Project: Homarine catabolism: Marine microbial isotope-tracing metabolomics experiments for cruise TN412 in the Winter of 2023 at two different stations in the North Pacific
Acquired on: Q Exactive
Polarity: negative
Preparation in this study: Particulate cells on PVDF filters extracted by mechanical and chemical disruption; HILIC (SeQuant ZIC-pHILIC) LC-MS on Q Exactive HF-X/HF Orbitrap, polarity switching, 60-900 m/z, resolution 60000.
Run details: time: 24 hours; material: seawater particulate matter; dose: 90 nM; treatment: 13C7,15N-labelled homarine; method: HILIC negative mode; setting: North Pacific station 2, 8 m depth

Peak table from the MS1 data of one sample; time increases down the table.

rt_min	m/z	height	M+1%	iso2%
7.20	119.048	4.7e4	-	-
7.20	116.034	4.7e4	-	-
7.22	214.081	1.4e5	-	-
7.22	191.057	5.4e4	-	-
7.22	242.105	4.4e4	-	-
7.25	137.071	5.6e4	-	-
7.26	135.067	2.1e5	-	-
7.26	94.029	8.8e4	-	-
7.26	174.067	8.4e4	-	-
7.26	179.057	8.0e4	-	-
7.26	178.061	6.9e4	-	-
7.26	112.039	5.5e4	-	-
7.26	180.077	4.4e4	-	-
7.28	66.008	3.8e5	-	-
7.28	108.056	1.8e5	-	-
7.28	187.062	1.4e5	-	-
7.28	135.030	1.3e5	-	-
7.28	160.062	1.0e5	-	-
7.28	188.093	7.3e4	-	-
7.28	211.073	6.2e4	-	-
7.28	131.043	4.4e4	-	-
7.28	176.093	4.3e4	-	-
7.28	146.024	4.2e4	-	-
7.28	176.057	4.1e4	-	-
7.29	61.001	3.1e5	-	-
7.29	61.027	7.8e4	-	-
7.29	115.050	5.4e4	-	-
7.29	139.061	5.2e4	-	-
7.29	112.050	5.0e4	-	-
7.29	159.030	4.4e4	-	-
7.29	268.925	4.2e4	-	-
7.31	213.089	1.1e5	-	-
7.32	152.001	7.4e4	-	-
7.34	141.066	4.1e4	-	-
7.36	111.055	3.6e5	-	-
7.36	177.077	1.9e5	-	-
7.36	76.003	1.3e5	-	-
7.36	104.024	8.7e4	-	-
7.36	164.082	7.7e4	-	-
7.36	146.054	5.9e4	-	-
7.36	119.035	5.8e4	-	-
7.36	125.071	5.5e4	-	-
7.36	177.041	4.7e4	-	-
7.36	96.044	4.7e4	-	-
7.36	99.055	4.5e4	-	-
7.36	122.054	4.5e4	-	-
7.36	158.035	4.0e4	-	-
7.37	120.019	1.1e5	-	-
7.37	96.959	4.9e4	-	-
7.39	122.035	4.1e5	-	-
7.39	137.035	1.6e5	-	-
7.39	114.019	1.4e5	-	-
7.39	110.043	1.2e5	-	-
7.39	98.035	9.1e4	-	-
7.39	124.058	5.5e4	-	-
7.39	93.045	5.4e4	-	-
7.39	101.034	5.2e4	-	-
7.39	151.050	5.0e4	-	-
7.39	149.054	4.8e4	-	-
7.39	101.023	4.6e4	-	-
7.39	97.003	4.5e4	-	-
7.39	132.019	4.3e4	-	-
7.39	68.024	4.2e4	-	-
7.40	80.964	4.3e5	-	-
7.40	157.051	4.0e5	11	-
7.40	175.062	2.3e5	-	-
7.40	121.040	1.8e5	-	-
7.40	115.075	1.6e5	-	-
7.40	89.013	1.5e5	-	-
7.40	161.046	1.3e5	-	-
7.40	185.083	1.1e5	-	-
7.40	96.008	9.5e4	-	-
7.40	169.051	6.1e4	-	-
7.40	109.051	5.1e4	-	-
7.40	148.112	5.0e4	-	-
7.42	90.009	2.8e5	-	-
7.42	146.071	2.1e5	-	-
7.42	161.082	1.5e5	-	-
7.42	183.067	9.6e4	-	-
7.42	156.056	9.0e4	-	-
7.42	142.040	7.7e4	-	-
7.42	61.004	7.1e4	-	-
7.42	196.062	6.9e4	-	-
7.42	115.029	6.4e4	-	-
7.42	193.073	5.8e4	-	-
7.42	147.055	5.7e4	-	-
7.42	241.084	4.7e4	-	-
7.42	224.094	4.4e4	-	-
7.43	202.073	1.2e5	-	-
7.43	225.089	9.2e4	-	-
7.43	166.061	7.1e4	-	-
7.43	176.082	6.2e4	-	-
7.43	143.035	5.7e4	-	-
7.43	237.089	5.4e4	-	-
7.43	230.105	5.0e4	-	-
7.43	135.038	4.5e4	-	-
7.45	172.062	1.8e5	-	-
7.45	198.078	1.7e5	-	-
7.45	133.040	1.3e5	-	-
7.45	147.030	7.0e4	-	-
